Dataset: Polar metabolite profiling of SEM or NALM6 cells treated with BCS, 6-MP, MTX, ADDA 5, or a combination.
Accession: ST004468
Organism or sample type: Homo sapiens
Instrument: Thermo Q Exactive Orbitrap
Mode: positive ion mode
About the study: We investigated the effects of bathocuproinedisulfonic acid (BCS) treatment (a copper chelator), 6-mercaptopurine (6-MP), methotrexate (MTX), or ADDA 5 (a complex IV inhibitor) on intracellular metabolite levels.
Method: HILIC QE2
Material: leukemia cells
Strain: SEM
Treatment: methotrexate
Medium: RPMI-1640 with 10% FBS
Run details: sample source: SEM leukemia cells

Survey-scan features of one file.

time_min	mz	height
5.40	73.076	2.5e6
5.40	129.066	2.1e6
5.45	85.076	2.5e7
5.45	123.079	3.3e6
5.45	99.079	1.8e6
5.47	132.102	9.1e6
5.49	139.119	5.8e6
5.52	86.096	2.9e6
5.62	241.028	7.8e6
5.64	378.968	3.3e6
5.64	192.087	3.0e6
5.66	415.009	1.3e7
5.66	416.000	6.8e6
5.71	85.076	1.7e7
5.74	98.071	3.3e7
5.76	414.005	8.3e7
5.76	809.977	8.8e6
5.76	284.069	8.0e6
5.76	126.103	2.4e6
5.76	811.975	2.1e6
5.81	85.076	1.9e7
5.81	415.098	1.6e7
5.81	123.079	4.6e6
5.81	287.087	2.8e6
5.81	431.093	2.7e6
5.81	124.083	2.3e6
5.81	139.074	2.1e6
5.88	132.102	1.4e7
5.88	86.096	6.2e6
5.88	118.086	3.7e6
5.88	92.110	3.5e6
5.93	438.060	4.6e6
5.93	301.048	2.1e6
5.95	98.071	5.0e7
5.95	83.060	4.9e6
5.95	126.102	4.8e6
5.95	81.045	4.1e6
5.95	149.082	3.7e6
5.95	167.093	3.1e6
5.95	99.055	2.5e6
5.95	178.109	2.0e6
5.98	85.076	3.8e7
5.98	122.071	6.0e6
5.98	112.087	5.2e6
5.98	151.098	4.2e6
5.98	137.082	4.1e6
5.98	110.071	3.2e6
5.98	128.118	3.1e6
5.98	153.114	2.9e6
5.98	111.092	2.9e6
5.98	153.077	1.9e6
6.03	132.102	1.7e7
6.03	86.096	7.4e6
6.03	92.110	4.4e6
6.05	103.087	1.9e6
6.15	179.093	3.6e6
6.15	125.082	2.0e6
6.17	137.082	3.7e6
6.22	120.066	6.6e6
6.27	85.076	2.4e7
6.27	99.079	2.1e6
6.27	196.061	2.0e6
6.27	124.083	1.8e6
6.32	188.071	2.7e6
6.34	98.071	4.8e7
6.34	85.076	3.1e7
6.34	203.103	2.5e7
6.34	101.071	1.3e7
6.34	140.082	8.3e6
6.34	138.049	5.6e6
6.34	126.103	5.1e6
6.34	231.097	4.2e6
6.34	83.060	3.9e6
6.34	142.098	3.8e6
6.34	87.092	3.4e6
6.34	97.076	2.5e6
6.34	133.032	2.3e6
6.34	119.082	1.9e6
6.37	85.076	3.0e7
6.44	156.072	1.5e7
6.44	120.066	9.8e6
6.44	150.058	5.8e6
6.47	222.097	2.3e6
6.54	85.076	3.0e7
6.54	101.071	1.4e7
6.54	141.066	8.8e6
6.54	142.098	4.3e6
6.54	83.060	3.9e6
6.54	97.076	3.0e6
6.54	87.092	3.0e6
6.54	214.071	2.4e6
6.54	119.082	1.8e6
6.56	128.118	2.4e6
6.59	98.071	4.3e7
6.61	102.055	1.3e7
6.61	159.076	5.3e6
6.61	232.081	3.2e6
6.76	137.082	3.0e6
6.79	98.071	3.9e7
6.79	101.071	1.1e7
